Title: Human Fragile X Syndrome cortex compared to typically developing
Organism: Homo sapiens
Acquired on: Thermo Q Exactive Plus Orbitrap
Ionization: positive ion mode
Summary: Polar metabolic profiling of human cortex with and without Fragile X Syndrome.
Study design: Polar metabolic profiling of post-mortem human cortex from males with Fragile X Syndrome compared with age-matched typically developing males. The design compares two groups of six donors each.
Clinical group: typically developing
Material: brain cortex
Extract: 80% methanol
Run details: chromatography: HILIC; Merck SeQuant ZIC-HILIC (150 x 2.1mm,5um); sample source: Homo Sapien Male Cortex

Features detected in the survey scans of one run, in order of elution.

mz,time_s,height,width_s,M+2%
105.001,350,1.4e5,17,-
267.108,350,1.1e5,19,-
151.058,352,5.0e5,14,-
231.097,352,2.4e5,21,-
248.124,352,1.8e5,21,-
844.871,352,1.4e5,40,-
118.107,352,1.3e5,21,-
213.160,352,7.8e4,58,-
473.177,353,6.4e5,13,-
970.937,353,5.6e5,20,-
118.093,353,5.2e5,21,-
150.053,353,4.3e5,14,-
188.061,353,2.6e5,13,-
85.011,353,1.3e5,26,-
341.135,353,1.2e5,11,-
177.134,353,1.1e5,40,-
213.094,353,1.1e5,35,-
132.081,354,6.5e5,16,-
72.081,354,6.3e5,6,-
120.093,354,4.1e5,4,-
96.081,354,3.9e5,122,-
150.064,354,3.0e5,16,-
150.053,354,2.9e5,9,-
258.108,354,2.9e5,27,-
248.095,354,2.8e5,26,-
91.320,354,2.2e5,14,-
105.037,354,1.5e5,23,-
143.073,354,1.3e5,17,-
159.100,354,1.1e5,42,-
925.859,354,9.5e4,17,-
160.076,354,8.9e4,16,-
253.129,354,8.4e4,11,-
186.149,354,7.8e4,22,-
189.131,354,7.4e4,27,-
407.203,354,6.7e4,20,-
126.066,356,4.1e5,17,-
170.060,356,3.7e5,16,-
151.055,356,1.8e5,21,-
270.106,356,1.1e5,7,-
189.067,356,1.1e5,17,-
206.095,356,1.1e5,17,-
803.876,356,6.3e4,16,-
243.053,357,2.7e5,13,-
212.091,357,1.8e5,13,-
847.883,357,9.3e4,12,-
206.094,357,8.9e4,13,-
150.039,357,7.3e4,7,-
843.868,359,6.5e5,39,-
227.079,359,6.2e5,16,-
188.079,359,1.9e5,13,-
130.065,359,1.3e5,16,-
117.057,359,1.0e5,16,-
142.065,359,1.0e5,14,-
193.134,359,9.5e4,66,-
201.083,359,8.0e4,9,-
142.123,359,6.5e4,42,-
275.086,359,5.1e4,7,-
251.069,360,2.7e5,19,-
187.071,360,2.4e5,17,-
284.160,360,1.3e5,35,-
172.060,360,1.2e5,23,-
207.103,360,1.1e5,16,-
115.055,360,1.0e5,22,-
144.138,360,9.7e4,65,-
215.048,360,9.7e4,13,-
117.103,360,8.9e4,27,-
183.149,360,7.3e4,42,-
154.072,360,7.3e4,13,-
125.038,360,6.1e4,32,-
188.128,362,6.1e5,32,-
146.980,362,4.4e5,7,-
189.087,362,3.9e5,20,-
141.139,362,3.3e5,197,-
859.842,362,2.8e5,46,-
91.320,362,2.6e5,14,-
220.118,362,9.2e4,22,-
110.060,362,9.1e4,50,-
211.069,362,8.1e4,17,-
164.092,362,6.4e4,17,-
156.138,362,4.4e4,17,-
161.092,363,3.6e5,25,-
223.069,363,1.9e5,19,-
128.071,363,1.7e5,45,-
357.249,363,1.6e5,16,-
194.102,363,1.5e5,36,-
345.176,363,7.8e4,17,-
89.071,363,7.2e4,43,-
247.112,363,7.1e4,12,-
83.086,363,5.4e4,32,-
114.092,365,6.0e5,81,-
115.123,365,5.3e5,150,-
96.081,365,3.9e5,112,-
270.073,365,3.7e5,22,-
156.065,365,3.1e5,22,-
178.086,365,2.3e5,20,-
157.134,365,1.7e5,88,-
327.166,365,1.5e5,39,-
426.186,365,1.1e5,9,-
294.181,365,1.1e5,27,-
229.064,365,7.9e4,13,-
